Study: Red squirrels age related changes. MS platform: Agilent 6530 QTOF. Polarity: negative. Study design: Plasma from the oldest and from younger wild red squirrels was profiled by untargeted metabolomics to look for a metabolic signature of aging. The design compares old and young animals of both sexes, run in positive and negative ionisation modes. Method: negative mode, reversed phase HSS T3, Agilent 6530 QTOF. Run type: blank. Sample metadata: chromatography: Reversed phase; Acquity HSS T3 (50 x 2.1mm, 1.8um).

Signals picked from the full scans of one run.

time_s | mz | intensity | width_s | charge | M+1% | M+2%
1385 | 572.443 | 1.8e3 | 11 | - | - | -
1385 | 581.473 | 1.8e3 | 8 | - | - | -
1385 | 751.435 | 1.7e3 | 10 | - | - | -
1385 | 715.387 | 1.6e3 | 9 | - | - | -
1385 | 682.383 | 1.5e3 | 8 | - | - | -
1385 | 688.400 | 6.9e3 | 11 | 1 | 57 | -
1386 | 397.368 | 7.1e3 | 3 | 1 | 26 | -
1386 | 465.359 | 2.9e3 | 4 | 1 | 33 | -
1386 | 433.345 | 2.7e3 | 4 | 1 | 34 | -
1386 | 571.437 | 4.7e3 | 17 | - | - | -
1386 | 461.359 | 4.6e3 | 7 | 1 | 39 | -
1387 | 832.533 | 2.5e3 | 10 | - | - | -
1387 | 569.468 | 2.5e3 | 7 | - | - | -
1387 | 357.280 | 2.5e3 | 3 | - | - | -
1387 | 619.309 | 1.8e3 | 4 | - | - | -
1387 | 578.320 | 1.3e3 | 3 | - | - | -
1388 | 295.264 | 5.4e3 | 3 | 1 | 24 | -
1388 | 842.554 | 3.6e3 | 4 | 1 | 56 | 28
1389 | 423.374 | 2.2e3 | 6 | - | - | -
1389 | 568.450 | 1.8e3 | 4 | - | - | -
1390 | 687.389 | 2.4e3 | 3 | - | - | -
1390 | 531.381 | 2.2e3 | 4 | - | - | -
1390 | 636.339 | 1.6e3 | 6 | - | - | -
1390 | 637.339 | 1.3e3 | 6 | - | - | -
1390 | 622.353 | 2.5e3 | 6 | 1 | 52 | 22
1390 | 578.329 | 1.9e3 | 5 | - | - | -
1390 | 579.345 | 1.3e3 | 6 | - | - | -
1391 | 953.542 | 1.2e3 | 21 | - | - | -
1391 | 675.423 | 3.1e3 | 9 | - | - | -
1391 | 833.536 | 1.5e3 | 9 | - | - | -
1392 | 678.417 | 7.0e3 | 6 | 1 | 61 | -
1392 | 697.421 | 4.8e3 | 5 | 1 | 31 | 23
1392 | 685.457 | 4.7e3 | 7 | - | - | -
1392 | 439.379 | 4.5e3 | 4 | 1 | 29 | -
1392 | 499.378 | 3.6e3 | 13 | 1 | 35 | -
1392 | 714.391 | 2.6e3 | 7 | - | - | -
1392 | 840.540 | 2.1e3 | 6 | - | - | -
1392 | 619.301 | 1.8e3 | 5 | - | - | -
1392 | 621.343 | 1.7e3 | 2 | - | - | -
1392 | 907.671 | 1.6e3 | 4 | - | - | -
1392 | 753.452 | 1.5e3 | 8 | - | - | -
1392 | 552.465 | 1.4e3 | 5 | - | - | -
1392 | 672.395 | 1.3e3 | 5 | - | - | -
1392 | 547.437 | 6.4e3 | 11 | 1 | 37 | -
1392 | 537.413 | 5.2e3 | 4 | 1 | 32 | -
1392 | 463.378 | 2.4e3 | 4 | - | - | -
1392 | 628.342 | 2.2e3 | 5 | - | - | -
1392 | 557.394 | 1.9e3 | 5 | 1 | 37 | -
1392 | 674.398 | 1.8e3 | 4 | - | - | -
1392 | 553.474 | 1.7e3 | 3 | - | - | -
1392 | 333.280 | 1.6e3 | 3 | - | - | -
1392 | 642.329 | 1.4e3 | 4 | - | - | -
1392 | 602.328 | 1.3e3 | 9 | - | - | -
1392 | 572.437 | 1.3e3 | 3 | - | - | -
1393 | 412.192 | 5.6e3 | 6 | - | - | -
1393 | 929.688 | 2.0e3 | 4 | - | - | -
1393 | 700.415 | 1.9e3 | 5 | - | - | -
1393 | 423.227 | 6.4e3 | 13 | 1 | 21 | -
1393 | 470.198 | 4.3e3 | 6 | 1 | 37 | -
1393 | 686.455 | 2.6e3 | 4 | - | - | -
1393 | 923.722 | 1.7e3 | 4 | 1 | 52 | -
1393 | 481.210 | 1.7e3 | 6 | - | - | -
1393 | 683.458 | 1.5e3 | 6 | - | - | -
1393 | 441.259 | 1.2e3 | 7 | - | - | -
1394 | 419.239 | 8.3e3 | 4 | 1 | 26 | -
1394 | 447.359 | 5.6e3 | 3 | 1 | 33 | -
1394 | 293.179 | 5.1e3 | 8 | 1 | 15 | -
1394 | 460.169 | 5.1e3 | 3 | 1 | 39 | 52
1394 | 669.460 | 3.9e3 | 4 | - | - | -
1394 | 446.105 | 3.7e3 | 3 | - | - | -
1394 | 428.189 | 3.4e3 | 4 | - | - | -
1394 | 411.138 | 3.3e3 | 4 | - | - | -
1394 | 409.137 | 3.1e3 | 4 | - | - | -
1394 | 725.490 | 2.5e3 | 3 | - | - | -
1394 | 599.468 | 2.4e3 | 13 | 1 | 45 | -
1394 | 132.941 | 2.3e3 | 9 | - | - | -
1394 | 963.750 | 2.3e3 | 2 | - | - | -
1394 | 413.135 | 2.2e3 | 5 | - | - | -
1394 | 647.475 | 2.2e3 | 4 | - | - | -
1394 | 719.473 | 2.0e3 | 3 | - | - | -
1394 | 381.196 | 1.9e3 | 4 | - | - | -
1394 | 648.462 | 1.9e3 | 2 | - | - | -
1394 | 215.033 | 1.8e3 | 6 | - | - | -
1394 | 660.432 | 1.8e3 | 3 | - | - | -
1394 | 663.423 | 1.7e3 | 7 | 1 | 64 | -
1394 | 727.474 | 1.6e3 | 4 | - | - | -
1394 | 489.211 | 1.6e3 | 11 | - | - | -
1394 | 471.342 | 1.4e3 | 3 | - | - | -
1394 | 553.461 | 1.4e3 | 3 | - | - | -
1394 | 437.204 | 1.4e3 | 4 | - | - | -
1394 | 406.165 | 1.3e3 | 3 | - | - | -
1394 | 729.621 | 1.3e3 | 4 | 1 | 54 | -
1394 | 479.377 | 1.3e3 | 3 | - | - | -
1394 | 907.725 | 5.1e3 | 3 | 1 | 54 | 60
1394 | 708.463 | 4.8e3 | 4 | 1 | 70 | 29
1394 | 440.156 | 4.4e3 | 3 | 1 | 33 | 68
1394 | 666.453 | 4.2e3 | 2 | - | - | -
1394 | 932.749 | 3.9e3 | 3 | 1 | 74 | -
1394 | 895.772 | 3.6e3 | 3 | 1 | 59 | -
1394 | 667.456 | 3.0e3 | 3 | 1 | 40 | -
1394 | 409.205 | 3.0e3 | 4 | - | - | -
1394 | 400.174 | 2.8e3 | 3 | - | - | -
1394 | 418.160 | 2.2e3 | 3 | - | - | -
1394 | 191.860 | 2.2e3 | 3 | - | - | -
1394 | 957.740 | 2.1e3 | 2 | - | - | -
1394 | 935.689 | 2.1e3 | 5 | 1 | 67 | 59
1394 | 653.459 | 2.0e3 | 2 | - | - | -
1394 | 671.453 | 2.0e3 | 4 | - | - | -
1394 | 670.454 | 1.9e3 | 3 | - | - | -
1394 | 698.439 | 1.8e3 | 3 | - | - | -
1394 | 429.191 | 1.6e3 | 4 | - | - | -
1394 | 890.749 | 1.5e3 | 3 | - | - | -
1394 | 398.214 | 1.4e3 | 3 | - | - | -
1394 | 399.196 | 1.4e3 | 3 | - | - | -
1394 | 656.388 | 1.3e3 | 5 | - | - | -
1395 | 577.375 | 3.2e3 | 3 | - | - | -
1395 | 433.308 | 1.6e3 | 3 | - | - | -
1395 | 419.162 | 1.5e3 | 4 | - | - | -
1395 | 487.228 | 1.8e3 | 5 | - | - | -
1395 | 423.384 | 1.6e3 | 6 | - | - | -
1396 | 808.528 | 6.5e3 | 4 | 1 | 48 | 51
1396 | 397.331 | 6.0e3 | 4 | 1 | 26 | -
1396 | 431.197 | 4.1e3 | 6 | 1 | 36 | -
1396 | 433.222 | 2.4e3 | 5 | - | - | -
1396 | 954.537 | 1.9e3 | 3 | 1 | 47 | -
1397 | 876.529 | 1.3e3 | 5 | 1 | 78 | -
1398 | 583.257 | 7.5e3 | 2 | 1 | 37 | -
1398 | 605.238 | 2.9e3 | 3 | - | - | -
1398 | 581.245 | 2.8e3 | 4 | 1 | 41 | -
1398 | 619.293 | 1.9e3 | 9 | 1 | 39 | -
1398 | 691.502 | 7.7e3 | 4 | 1 | 46 | -
1398 | 359.295 | 3.3e3 | 3 | - | - | -
1398 | 681.469 | 2.3e3 | 3 | - | - | -
1398 | 438.207 | 2.0e3 | 4 | - | - | -
1399 | 482.234 | 4.9e3 | 4 | 1 | 42 | -
1399 | 377.267 | 3.7e3 | 4 | 1 | 27 | 29
1399 | 856.529 | 2.5e3 | 5 | 1 | 64 | -
1399 | 858.543 | 2.3e3 | 16 | 1 | 60 | -
1399 | 345.257 | 2.1e3 | 4 | - | - | -
1399 | 428.183 | 2.0e3 | 5 | 1 | 43 | 44
1399 | 447.185 | 1.5e3 | 3 | - | - | -
1399 | 778.501 | 1.5e3 | 6 | 1 | 77 | -
1399 | 459.216 | 1.4e3 | 4 | - | - | -
1399 | 683.465 | 1.3e3 | 5 | - | - | -
1399 | 449.185 | 1.3e3 | 3 | - | - | -
1399 | 311.294 | 8.9e3 | 3 | 1 | 22 | -
1399 | 832.530 | 3.0e3 | 8 | 1 | 54 | 90
1399 | 934.545 | 1.8e3 | 6 | 1 | 62 | -
1399 | 778.508 | 1.2e3 | 4 | - | - | -
1400 | 411.383 | 3.3e3 | 3 | - | - | -
1400 | 844.570 | 8.8e3 | 10 | 1 | 47 | -
1400 | 491.359 | 2.5e3 | 6 | - | - | -
1400 | 911.552 | 1.6e3 | 13 | - | - | -
1400 | 836.539 | 1.2e3 | 11 | - | - | -
1401 | 912.558 | 2.0e3 | 10 | - | - | -
1401 | 435.348 | 2.8e3 | 4 | - | - | -
1401 | 816.540 | 1.5e3 | 7 | - | - | -
1402 | 835.540 | 1.4e3 | 10 | - | - | -
1403 | 165.894 | 1.9e3 | 6 | - | - | -
1403 | 649.376 | 1.8e3 | 3 | - | - | -
1403 | 604.343 | 1.8e3 | 4 | - | - | -
1403 | 598.492 | 1.6e3 | 4 | - | - | -
1403 | 461.369 | 1.5e3 | 3 | 1 | 42 | -
1403 | 555.463 | 6.8e3 | 3 | 1 | 34 | -
1403 | 547.437 | 6.7e3 | 3 | 1 | 36 | -
1403 | 690.413 | 6.5e3 | 3 | 1 | 58 | 27
1403 | 453.395 | 5.6e3 | 3 | 1 | 38 | -
1403 | 523.435 | 5.6e3 | 3 | 1 | 36 | -
1403 | 567.464 | 5.3e3 | 2 | 1 | 30 | -
1403 | 589.455 | 4.5e3 | 3 | 1 | 47 | -
1403 | 702.416 | 4.2e3 | 5 | 1 | 59 | 34
1403 | 451.379 | 3.9e3 | 3 | - | - | -
1403 | 676.405 | 3.9e3 | 4 | 1 | 52 | 48
1403 | 119.908 | 3.8e3 | 20 | 1 | 16 | 45
1403 | 630.360 | 3.6e3 | 4 | 1 | 57 | 31
1403 | 700.402 | 3.6e3 | 3 | 1 | 65 | -
1403 | 519.406 | 3.5e3 | 3 | - | - | -
1403 | 493.387 | 3.1e3 | 6 | 1 | 24 | -
1403 | 487.374 | 3.0e3 | 3 | - | - | -
1403 | 499.377 | 3.0e3 | 3 | 1 | 29 | -
1403 | 515.409 | 3.0e3 | 7 | 1 | 38 | -
1403 | 527.409 | 2.6e3 | 3 | 1 | 36 | -
1403 | 688.405 | 2.6e3 | 3 | 1 | 57 | -
1403 | 716.400 | 2.5e3 | 3 | - | - | -
1403 | 785.507 | 2.4e3 | 4 | 1 | 62 | -
1403 | 463.377 | 2.4e3 | 3 | - | - | -
1403 | 621.506 | 2.3e3 | 4 | 1 | 41 | -
1403 | 648.374 | 2.2e3 | 3 | - | - | -
1403 | 425.398 | 2.1e3 | 3 | - | - | -
1403 | 644.341 | 2.0e3 | 4 | - | - | -
1403 | 672.402 | 1.9e3 | 4 | - | - | -
1403 | 650.384 | 1.8e3 | 3 | - | - | -
1403 | 572.439 | 1.7e3 | 4 | - | - | -
1403 | 517.398 | 1.7e3 | 2 | - | - | -
1403 | 675.414 | 1.7e3 | 7 | - | - | -
1403 | 489.388 | 1.6e3 | 4 | - | - | -
1403 | 687.400 | 1.5e3 | 2 | - | - | -
1403 | 496.408 | 1.5e3 | 3 | - | - | -
1403 | 680.390 | 1.5e3 | 4 | - | - | -
1403 | 628.350 | 1.5e3 | 5 | 1 | 43 | -
